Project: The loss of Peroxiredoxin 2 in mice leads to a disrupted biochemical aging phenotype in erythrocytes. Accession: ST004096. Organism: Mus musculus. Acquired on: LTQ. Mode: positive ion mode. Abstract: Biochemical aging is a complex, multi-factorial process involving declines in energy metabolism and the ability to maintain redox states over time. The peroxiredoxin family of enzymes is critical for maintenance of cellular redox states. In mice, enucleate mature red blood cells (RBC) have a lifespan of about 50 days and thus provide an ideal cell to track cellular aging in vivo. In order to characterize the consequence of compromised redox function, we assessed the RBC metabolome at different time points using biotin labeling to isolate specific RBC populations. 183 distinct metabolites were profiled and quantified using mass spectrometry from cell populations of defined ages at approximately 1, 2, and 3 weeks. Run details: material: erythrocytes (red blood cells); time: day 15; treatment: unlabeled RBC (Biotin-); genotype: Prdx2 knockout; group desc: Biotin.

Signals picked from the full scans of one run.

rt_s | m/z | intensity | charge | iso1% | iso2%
362 | 591.3 | 1.4e4 | - | - | -
362 | 625.9 | 1.1e4 | - | - | -
362 | 742.0 | 3.7e4 | - | - | -
362 | 842.4 | 2.9e4 | - | - | -
362 | 798.4 | 1.8e4 | - | - | -
362 | 842.9 | 1.8e4 | - | - | -
362 | 795.3 | 1.0e4 | - | - | -
362 | 904.5 | 9.8e3 | - | - | -
363 | 717.5 | 7.2e4 | 1 | 38 | 20
363 | 129.1 | 3.9e4 | - | - | -
363 | 971.1 | 3.5e4 | - | - | -
363 | 672.1 | 3.4e4 | - | - | -
363 | 273.2 | 2.5e4 | - | - | -
363 | 673.4 | 2.2e4 | - | - | -
363 | 405.2 | 2.1e4 | - | - | -
363 | 367.5 | 1.6e4 | - | - | -
363 | 823.5 | 1.5e4 | - | - | -
363 | 887.3 | 1.4e4 | - | - | -
363 | 264.2 | 1.4e4 | - | - | -
363 | 389.6 | 1.2e4 | - | - | -
363 | 644.0 | 1.2e4 | - | - | -
363 | 476.3 | 1.0e4 | - | - | -
363 | 796.5 | 5.9e4 | 1 | 49 | -
363 | 963.6 | 3.4e4 | - | - | -
363 | 436.1 | 3.3e4 | - | - | -
363 | 742.3 | 2.8e4 | 1 | 60 | -
363 | 364.5 | 2.3e4 | - | - | -
363 | 133.1 | 2.1e4 | - | - | -
363 | 837.4 | 1.3e4 | - | - | -
363 | 544.3 | 1.3e4 | - | - | -
363 | 901.6 | 1.2e4 | - | - | -
363 | 375.4 | 1.2e4 | - | - | -
363 | 480.7 | 1.1e4 | - | - | -
363 | 128.3 | 9.8e3 | - | - | -
364 | 327.1 | 1.8e4 | - | - | -
364 | 442.4 | 1.8e4 | - | - | -
364 | 770.7 | 1.6e4 | - | - | -
364 | 482.2 | 1.4e4 | 1 | 52 | -
364 | 870.6 | 1.4e4 | - | - | -
364 | 860.4 | 1.3e4 | - | - | -
